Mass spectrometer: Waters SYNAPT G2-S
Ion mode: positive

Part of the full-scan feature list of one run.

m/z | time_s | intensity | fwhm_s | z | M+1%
359.193 | 50 | 2.7e2 | 1 | - | -
98.962 | 52 | 2.6e2 | 2 | - | -
126.971 | 52 | 2.5e2 | 2 | - | -
358.993 | 53 | 5.0e2 | 1 | - | -
142.965 | 55 | 2.8e2 | 4 | - | -
126.970 | 56 | 3.2e2 | 1 | - | -
72.937 | 56 | 3.1e2 | 4 | - | -
279.089 | 56 | 2.8e2 | 4 | - | -
171.148 | 56 | 2.4e2 | 1 | - | -
115.957 | 57 | 3.8e2 | 3 | - | -
100.956 | 57 | 3.0e2 | 2 | - | -
90.903 | 57 | 2.8e2 | 2 | - | -
132.931 | 57 | 2.3e2 | 2 | - | -
110.008 | 58 | 4.0e2 | 2 | - | -
347.814 | 58 | 2.2e2 | 3 | - | -
246.860 | 58 | 5.0e2 | 3 | - | -
82.013 | 58 | 3.3e2 | 3 | - | -
141.920 | 58 | 3.2e2 | 3 | - | -
258.883 | 58 | 2.7e2 | 2 | - | -
222.856 | 58 | 2.3e2 | 2 | - | -
172.955 | 58 | 2.3e2 | 4 | - | -
99.512 | 58 | 2.1e2 | 3 | - | -
127.978 | 58 | 4.2e2 | 1 | - | -
141.982 | 58 | 3.3e2 | 2 | - | -
111.967 | 58 | 3.0e2 | 4 | - | -
204.887 | 59 | 3.3e2 | 3 | - | -
105.964 | 59 | 2.7e2 | 1 | - | -
198.938 | 59 | 4.1e2 | 3 | - | -
100.956 | 59 | 3.6e2 | 5 | - | -
105.962 | 59 | 2.7e2 | 3 | - | -
98.973 | 59 | 2.4e2 | 4 | - | -
104.008 | 59 | 3.9e2 | 6 | - | -
220.858 | 59 | 3.1e2 | 3 | - | -
139.923 | 59 | 3.4e2 | 2 | - | -
149.952 | 59 | 3.3e2 | 1 | - | -
236.828 | 59 | 2.3e2 | 3 | - | -
142.964 | 60 | 3.1e2 | 1 | - | -
114.966 | 60 | 2.2e2 | 2 | - | -
110.009 | 60 | 2.5e2 | 2 | - | -
198.936 | 60 | 2.2e2 | 1 | - | -
151.948 | 60 | 2.1e2 | 2 | - | -
116.975 | 61 | 2.7e2 | 1 | - | -
171.147 | 61 | 2.2e2 | 4 | - | -
102.013 | 61 | 4.3e2 | 1 | - | -
171.149 | 62 | 2.6e2 | 2 | - | -
279.091 | 63 | 2.4e2 | 1 | - | -
158.960 | 63 | 3.5e2 | 1 | - | -
278.889 | 63 | 3.5e2 | 3 | - | -
220.933 | 63 | 4.0e2 | 2 | - | -
80.947 | 64 | 4.1e2 | 4 | - | -
218.917 | 64 | 3.2e2 | 2 | - | -
420.880 | 64 | 2.7e2 | 2 | - | -
430.908 | 64 | 3.4e2 | 1 | - | -
352.894 | 64 | 2.6e2 | 2 | - | -
362.921 | 64 | 4.4e2 | 2 | - | -
82.945 | 64 | 2.3e2 | 3 | - | -
172.093 | 64 | 2.1e2 | 2 | - | -
158.962 | 64 | 5.3e2 | 2 | - | -
142.965 | 64 | 2.8e2 | 2 | - | -
171.148 | 66 | 3.6e2 | 3 | - | -
279.089 | 67 | 2.9e2 | 3 | - | -
171.146 | 69 | 2.9e2 | 3 | - | -
136.059 | 69 | 2.4e2 | 4 | - | -
141.957 | 69 | 4.5e2 | 4 | - | -
104.008 | 69 | 3.3e2 | 2 | - | -
133.926 | 69 | 2.7e2 | 3 | - | -
214.915 | 69 | 2.1e2 | 1 | - | -
102.012 | 69 | 3.0e2 | 1 | - | -
126.970 | 69 | 3.9e2 | 4 | - | -
115.957 | 70 | 3.2e2 | 4 | - | -
209.925 | 70 | 2.6e2 | 2 | - | -
142.965 | 71 | 2.2e2 | 2 | - | -
125.986 | 71 | 3.2e2 | 2 | - | -
171.148 | 71 | 5.2e2 | 2 | - | -
133.926 | 72 | 2.7e2 | 2 | - | -
209.923 | 73 | 2.2e2 | 1 | - | -
136.061 | 73 | 2.2e2 | 3 | - | -
214.915 | 73 | 2.3e2 | 1 | - | -
74.931 | 74 | 2.3e2 | 1 | - | -
279.090 | 74 | 3.1e2 | 7 | - | -
126.970 | 74 | 3.9e2 | 2 | - | -
115.957 | 75 | 3.8e2 | 1 | - | -
195.032 | 76 | 2.3e2 | 2 | - | -
94.965 | 76 | 2.2e2 | 1 | - | -
102.013 | 77 | 3.4e2 | 1 | - | -
177.020 | 79 | 2.5e2 | 2 | - | -
232.976 | 79 | 3.3e2 | 3 | - | -
214.915 | 79 | 2.3e2 | 12 | - | -
125.985 | 79 | 4.2e2 | 1 | - | -
139.987 | 79 | 2.5e2 | 4 | - | -
104.008 | 80 | 3.8e2 | 4 | - | -
133.926 | 80 | 3.4e2 | 5 | - | -
195.029 | 80 | 3.0e2 | 3 | - | -
156.137 | 80 | 2.8e2 | 2 | - | -
116.975 | 82 | 2.3e2 | 3 | - | -
230.886 | 82 | 2.5e2 | 2 | - | -
142.965 | 83 | 3.4e2 | 1 | - | -
172.975 | 83 | 3.0e2 | 1 | - | -
127.978 | 83 | 2.7e2 | 1 | - | -
115.956 | 84 | 2.2e2 | 2 | - | -
72.937 | 85 | 3.0e2 | 3 | - | -
98.960 | 85 | 3.3e2 | 1 | - | -
131.950 | 85 | 2.3e2 | 2 | - | -
126.971 | 86 | 4.0e2 | 2 | - | -
103.955 | 87 | 2.2e2 | 2 | - | -
217.102 | 87 | 3.5e2 | 4 | - | -
189.044 | 87 | 2.7e2 | 1 | - | -
173.078 | 87 | 2.5e2 | 2 | - | -
99.043 | 87 | 2.3e2 | 4 | - | -
261.129 | 87 | 2.2e2 | 1 | - | -
103.053 | 87 | 2.6e2 | 2 | - | -
279.091 | 88 | 3.2e2 | 2 | - | -
187.142 | 88 | 2.6e2 | 2 | - | -
235.988 | 88 | 4.1e2 | 2 | - | -
128.106 | 88 | 2.3e2 | 2 | - | -
189.041 | 88 | 3.6e2 | 2 | - | -
102.012 | 88 | 3.0e2 | 1 | - | -
172.975 | 90 | 2.4e2 | 1 | - | -
139.986 | 90 | 3.0e2 | 4 | - | -
102.012 | 91 | 3.1e2 | 2 | - | -
142.964 | 91 | 2.7e2 | 3 | - | -
171.147 | 92 | 2.9e2 | 3 | - | -
141.958 | 92 | 3.4e2 | 5 | - | -
115.956 | 93 | 2.3e2 | 3 | - | -
125.985 | 95 | 4.2e2 | 4 | - | -
201.015 | 95 | 2.4e2 | 3 | - | -
116.976 | 96 | 2.9e2 | 1 | - | -
216.981 | 96 | 3.7e2 | 2 | - | -
201.019 | 96 | 2.8e2 | 2 | - | -
141.957 | 97 | 4.4e2 | 8 | - | -
98.960 | 97 | 3.0e2 | 1 | - | -
130.065 | 98 | 2.7e2 | 2 | - | -
133.926 | 98 | 3.3e2 | 3 | - | -
279.089 | 99 | 2.5e2 | 2 | - | -
214.913 | 101 | 3.1e2 | 1 | - | -
139.986 | 101 | 2.5e2 | 2 | - | -
171.147 | 101 | 2.7e2 | 1 | - | -
142.965 | 102 | 2.8e2 | 1 | - | -
98.961 | 102 | 2.8e2 | 2 | - | -
116.976 | 102 | 2.7e2 | 3 | - | -
72.936 | 102 | 2.5e2 | 3 | - | -
115.956 | 103 | 2.2e2 | 2 | - | -
125.985 | 104 | 3.5e2 | 2 | - | -
126.970 | 104 | 4.0e2 | 4 | - | -
127.979 | 105 | 2.2e2 | 1 | - | -
142.965 | 105 | 2.4e2 | 1 | - | -
115.956 | 106 | 2.6e2 | 3 | - | -
133.929 | 106 | 2.6e2 | 4 | - | -
280.095 | 106 | 2.2e2 | 2 | - | -
279.092 | 108 | 2.7e2 | 3 | - | -
279.088 | 109 | 2.4e2 | 4 | - | -
104.008 | 110 | 3.0e2 | 2 | - | -
172.977 | 110 | 2.4e2 | 1 | - | -
125.985 | 111 | 3.9e2 | 2 | - | -
171.147 | 111 | 2.7e2 | 7 | - | -
214.915 | 112 | 3.0e2 | 2 | - | -
116.975 | 113 | 2.2e2 | 1 | - | -
279.092 | 113 | 2.9e2 | 2 | - | -
102.013 | 114 | 3.7e2 | 1 | - | -
131.930 | 114 | 5.3e2 | 1 | - | -
142.964 | 115 | 2.3e2 | 4 | - | -
133.926 | 115 | 2.7e2 | 3 | - | -
72.937 | 116 | 2.2e2 | 1 | - | -
279.090 | 116 | 3.6e2 | 1 | - | -
115.957 | 118 | 2.9e2 | 1 | - | -
98.960 | 118 | 2.9e2 | 2 | - | -
171.147 | 118 | 2.6e2 | 6 | - | -
311.006 | 118 | 2.5e2 | 1 | - | -
321.016 | 118 | 3.6e2 | 5 | - | -
133.928 | 118 | 2.3e2 | 2 | - | -
72.937 | 119 | 2.8e2 | 2 | - | -
279.088 | 119 | 2.6e2 | 1 | - | -
126.021 | 119 | 4.6e2 | 5 | - | -
270.036 | 119 | 4.3e2 | 2 | - | -
116.975 | 119 | 2.3e2 | 5 | - | -
248.053 | 119 | 3.4e2 | 6 | - | -
305.042 | 119 | 2.9e2 | 3 | - | -
98.961 | 121 | 3.1e2 | 4 | - | -
230.887 | 121 | 2.4e2 | 4 | - | -
102.012 | 122 | 2.8e2 | 4 | - | -
133.928 | 123 | 2.5e2 | 2 | - | -
214.915 | 124 | 3.0e2 | 4 | - | -
97.968 | 125 | 5.1e2 | 4 | 1 | 14
139.987 | 125 | 2.9e2 | 4 | - | -
104.008 | 126 | 3.3e2 | 2 | - | -
72.937 | 126 | 2.3e2 | 4 | - | -
279.090 | 127 | 3.1e2 | 4 | - | -
237.863 | 127 | 2.2e2 | 3 | - | -
72.937 | 128 | 2.8e2 | 3 | - | -
116.975 | 129 | 2.2e2 | 2 | - | -
104.008 | 131 | 4.0e2 | 2 | - | -
102.012 | 131 | 2.2e2 | 2 | - | -
126.970 | 131 | 3.6e2 | 2 | - | -
171.147 | 132 | 2.3e2 | 1 | - | -
279.089 | 133 | 2.7e2 | 4 | - | -
125.985 | 135 | 3.3e2 | 4 | - | -
214.915 | 135 | 3.1e2 | 2 | - | -
102.013 | 135 | 2.8e2 | 4 | - | -
141.957 | 135 | 4.3e2 | 3 | - | -
194.115 | 135 | 2.2e2 | 1 | - | -
260.182 | 136 | 3.8e2 | 2 | 1 | 30
133.926 | 136 | 3.2e2 | 2 | - | -
279.090 | 138 | 2.9e2 | 2 | - | -
126.971 | 139 | 4.1e2 | 4 | - | -
214.915 | 139 | 2.9e2 | 5 | - | -
172.975 | 139 | 2.5e2 | 2 | - | -
139.987 | 140 | 2.4e2 | 1 | - | -
116.976 | 141 | 2.6e2 | 1 | - | -
142.966 | 141 | 2.2e2 | 3 | - | -
115.956 | 142 | 3.6e2 | 4 | - | -
102.012 | 143 | 3.6e2 | 1 | - | -
98.961 | 143 | 3.1e2 | 5 | - | -
72.937 | 143 | 2.5e2 | 5 | - | -
171.148 | 144 | 2.7e2 | 8 | - | -
214.915 | 144 | 2.2e2 | 1 | - | -
172.974 | 144 | 2.2e2 | 1 | - | -
279.089 | 146 | 3.7e2 | 4 | - | -
126.970 | 149 | 3.6e2 | 6 | - | -
194.117 | 149 | 2.5e2 | 1 | - | -
142.964 | 149 | 2.2e2 | 4 | - | -
98.960 | 151 | 2.4e2 | 1 | - | -
171.148 | 151 | 2.5e2 | 4 | - | -
126.970 | 152 | 3.3e2 | 3 | - | -
214.915 | 153 | 2.7e2 | 2 | - | -
133.926 | 153 | 3.3e2 | 2 | - | -
141.955 | 154 | 2.3e2 | 1 | - | -
126.970 | 154 | 2.5e2 | 2 | - | -
327.069 | 154 | 2.8e2 | 3 | - | -
102.013 | 155 | 3.5e2 | 2 | - | -
98.961 | 155 | 2.6e2 | 2 | - | -
172.975 | 155 | 2.5e2 | 1 | - | -
125.985 | 155 | 3.3e2 | 6 | - | -
139.986 | 156 | 2.9e2 | 1 | - | -
133.928 | 157 | 2.6e2 | 3 | - | -
115.956 | 157 | 2.3e2 | 4 | - | -
136.061 | 157 | 2.3e2 | 1 | - | -
126.971 | 157 | 3.0e2 | 4 | - | -
158.002 | 158 | 2.7e2 | 1 | - | -
279.090 | 159 | 2.6e2 | 5 | - | -
142.965 | 159 | 2.3e2 | 3 | - | -
125.985 | 159 | 4.3e2 | 3 | - | -
72.937 | 159 | 2.8e2 | 2 | - | -
319.952 | 159 | 2.1e2 | 3 | - | -
172.974 | 161 | 2.8e2 | 3 | - | -
98.961 | 161 | 2.6e2 | 4 | - | -
171.149 | 163 | 2.8e2 | 2 | - | -
126.970 | 163 | 3.6e2 | 2 | - | -
139.987 | 164 | 2.8e2 | 1 | - | -
142.965 | 165 | 2.4e2 | 1 | - | -
115.957 | 165 | 2.3e2 | 4 | - | -
171.147 | 165 | 2.1e2 | 2 | - | -
126.971 | 167 | 3.0e2 | 2 | - | -
170.095 | 169 | 2.2e2 | 1 | - | -
279.091 | 169 | 3.5e2 | 1 | - | -
126.972 | 169 | 2.2e2 | 2 | - | -
133.926 | 169 | 2.5e2 | 2 | - | -
136.060 | 170 | 2.4e2 | 1 | - | -
142.965 | 170 | 2.1e2 | 1 | - | -
125.985 | 171 | 3.7e2 | 2 | - | -
133.929 | 171 | 2.6e2 | 2 | - | -
102.012 | 171 | 2.9e2 | 6 | - | -
171.148 | 172 | 2.7e2 | 2 | - | -
214.915 | 174 | 2.3e2 | 4 | - | -
141.957 | 174 | 4.1e2 | 3 | - | -
104.008 | 175 | 3.4e2 | 1 | - | -
279.090 | 175 | 2.9e2 | 3 | - | -
115.957 | 176 | 2.8e2 | 1 | - | -
72.937 | 177 | 2.2e2 | 3 | - | -
133.930 | 177 | 2.2e2 | 2 | - | -
171.148 | 177 | 2.7e2 | 1 | - | -
133.927 | 178 | 3.4e2 | 1 | - | -
142.965 | 178 | 2.4e2 | 2 | - | -
227.085 | 180 | 3.4e2 | 2 | - | -
214.915 | 181 | 3.2e2 | 1 | - | -
102.012 | 181 | 3.5e2 | 1 | - | -
72.937 | 181 | 2.7e2 | 1 | - | -
104.008 | 182 | 3.4e2 | 1 | - | -
100.956 | 183 | 2.2e2 | 3 | - | -
115.956 | 183 | 2.9e2 | 3 | - | -
279.090 | 183 | 2.4e2 | 10 | - | -
142.965 | 183 | 2.3e2 | 3 | - | -
104.008 | 184 | 2.5e2 | 1 | - | -
126.970 | 185 | 3.0e2 | 4 | - | -
170.097 | 185 | 2.2e2 | 2 | - | -
102.012 | 188 | 2.3e2 | 2 | - | -
279.088 | 189 | 2.4e2 | 2 | - | -
139.988 | 189 | 2.6e2 | 1 | - | -
171.148 | 192 | 2.4e2 | 2 | - | -
139.987 | 192 | 2.4e2 | 2 | - | -
142.965 | 192 | 2.6e2 | 1 | - | -
173.079 | 193 | 2.2e2 | 1 | - | -
104.008 | 194 | 2.8e2 | 6 | - | -
125.985 | 195 | 3.3e2 | 2 | - | -
179.062 | 195 | 5.0e2 | 1 | - | -
142.965 | 195 | 2.4e2 | 2 | - | -
217.105 | 196 | 2.3e2 | 3 | - | -
72.937 | 196 | 2.6e2 | 1 | - | -
98.961 | 196 | 2.3e2 | 1 | - | -
115.957 | 197 | 2.5e2 | 5 | - | -
125.986 | 197 | 2.5e2 | 3 | - | -
131.929 | 198 | 4.2e2 | 3 | - | -
171.151 | 199 | 2.6e2 | 2 | - | -
214.914 | 201 | 3.5e2 | 2 | - | -
171.147 | 201 | 3.0e2 | 2 | - | -
100.956 | 203 | 2.2e2 | 1 | - | -
214.914 | 203 | 2.4e2 | 1 | - | -
194.115 | 203 | 2.3e2 | 3 | - | -
125.985 | 203 | 3.3e2 | 2 | - | -
133.926 | 204 | 3.8e2 | 3 | - | -
141.957 | 204 | 4.1e2 | 4 | - | -
102.012 | 205 | 2.5e2 | 5 | - | -
72.937 | 205 | 3.2e2 | 3 | - | -
104.008 | 206 | 3.2e2 | 2 | - | -
126.970 | 206 | 3.5e2 | 1 | - | -
214.916 | 206 | 2.3e2 | 5 | - | -
279.093 | 208 | 3.0e2 | 3 | - | -
125.985 | 209 | 2.8e2 | 6 | - | -
126.971 | 209 | 2.9e2 | 1 | - | -
116.975 | 210 | 2.3e2 | 9 | - | -
194.115 | 211 | 2.4e2 | 2 | - | -
142.965 | 211 | 3.1e2 | 1 | - | -
102.012 | 214 | 2.5e2 | 4 | - | -
72.937 | 215 | 2.9e2 | 6 | - | -
104.008 | 215 | 2.8e2 | 1 | - | -
217.105 | 215 | 2.2e2 | 2 | - | -
74.931 | 216 | 2.2e2 | 1 | - | -
98.960 | 217 | 2.2e2 | 2 | - | -
102.013 | 218 | 2.6e2 | 3 | - | -
279.089 | 218 | 3.7e2 | 4 | - | -
133.926 | 220 | 2.5e2 | 3 | - | -
125.986 | 220 | 4.7e2 | 2 | - | -
126.970 | 220 | 3.5e2 | 6 | - | -
104.008 | 221 | 3.0e2 | 2 | - | -
115.956 | 222 | 2.7e2 | 2 | - | -
171.147 | 222 | 3.0e2 | 1 | - | -
72.938 | 222 | 2.8e2 | 1 | - | -
279.090 | 223 | 3.7e2 | 2 | - | -
170.095 | 223 | 2.2e2 | 2 | - | -
98.961 | 224 | 2.2e2 | 1 | - | -
141.957 | 224 | 4.7e2 | 5 | - | -
131.929 | 224 | 4.6e2 | 2 | - | -
98.960 | 224 | 2.4e2 | 2 | - | -
214.916 | 225 | 2.3e2 | 1 | - | -
116.976 | 225 | 2.1e2 | 3 | - | -
72.938 | 227 | 2.1e2 | 4 | - | -
214.918 | 227 | 2.3e2 | 2 | - | -
214.915 | 228 | 2.4e2 | 2 | - | -
142.964 | 228 | 2.3e2 | 5 | - | -
125.985 | 228 | 2.9e2 | 1 | - | -
126.971 | 229 | 3.6e2 | 1 | - | -
115.956 | 229 | 3.3e2 | 2 | - | -
133.927 | 229 | 3.3e2 | 2 | - | -
171.147 | 232 | 3.8e2 | 3 | - | -
102.013 | 232 | 3.4e2 | 2 | - | -
72.937 | 232 | 2.8e2 | 7 | - | -
141.957 | 232 | 5.0e2 | 2 | - | -
126.969 | 232 | 2.5e2 | 2 | - | -
97.962 | 233 | 2.9e2 | 2 | - | -
142.965 | 233 | 2.5e2 | 2 | - | -
94.965 | 233 | 2.1e2 | 1 | - | -
194.116 | 233 | 2.3e2 | 2 | - | -
126.970 | 237 | 3.6e2 | 5 | - | -
171.147 | 237 | 3.0e2 | 2 | - | -
125.986 | 242 | 3.9e2 | 2 | - | -
98.960 | 242 | 2.3e2 | 1 | - | -
214.917 | 243 | 2.2e2 | 3 | - | -
139.987 | 243 | 2.5e2 | 1 | - | -
214.915 | 243 | 2.2e2 | 1 | - | -
126.970 | 244 | 3.4e2 | 2 | - | -
279.088 | 244 | 3.3e2 | 1 | - | -
104.008 | 245 | 3.9e2 | 5 | - | -
103.955 | 245 | 2.2e2 | 1 | - | -
171.148 | 246 | 2.6e2 | 2 | - | -
133.926 | 246 | 4.5e2 | 1 | - | -
116.976 | 246 | 2.8e2 | 1 | - | -
139.987 | 248 | 2.9e2 | 1 | - | -
411.016 | 248 | 2.1e2 | 2 | - | -
126.970 | 248 | 3.4e2 | 2 | - | -
125.983 | 248 | 2.7e2 | 1 | - | -
142.964 | 248 | 2.6e2 | 3 | - | -
72.937 | 249 | 2.2e2 | 1 | - | -
98.960 | 249 | 2.3e2 | 2 | - | -
133.929 | 251 | 2.7e2 | 4 | - | -
126.971 | 253 | 3.1e2 | 4 | - | -
214.916 | 253 | 2.9e2 | 3 | - | -
133.926 | 254 | 3.3e2 | 4 | - | -
149.022 | 255 | 2.4e2 | 1 | - | -
141.958 | 255 | 2.4e2 | 5 | - | -
171.146 | 255 | 2.1e2 | 1 | - | -
98.961 | 255 | 2.2e2 | 7 | - | -
279.090 | 256 | 4.3e2 | 1 | - | -
115.957 | 256 | 3.2e2 | 1 | - | -
104.008 | 257 | 3.7e2 | 2 | - | -
125.985 | 257 | 2.6e2 | 3 | - | -
194.115 | 258 | 2.4e2 | 1 | - | -
214.915 | 259 | 2.7e2 | 2 | - | -
141.957 | 260 | 3.7e2 | 2 | - | -
133.928 | 261 | 3.0e2 | 2 | - | -
97.968 | 261 | 4.8e2 | 8 | - | -
171.148 | 261 | 2.9e2 | 2 | - | -
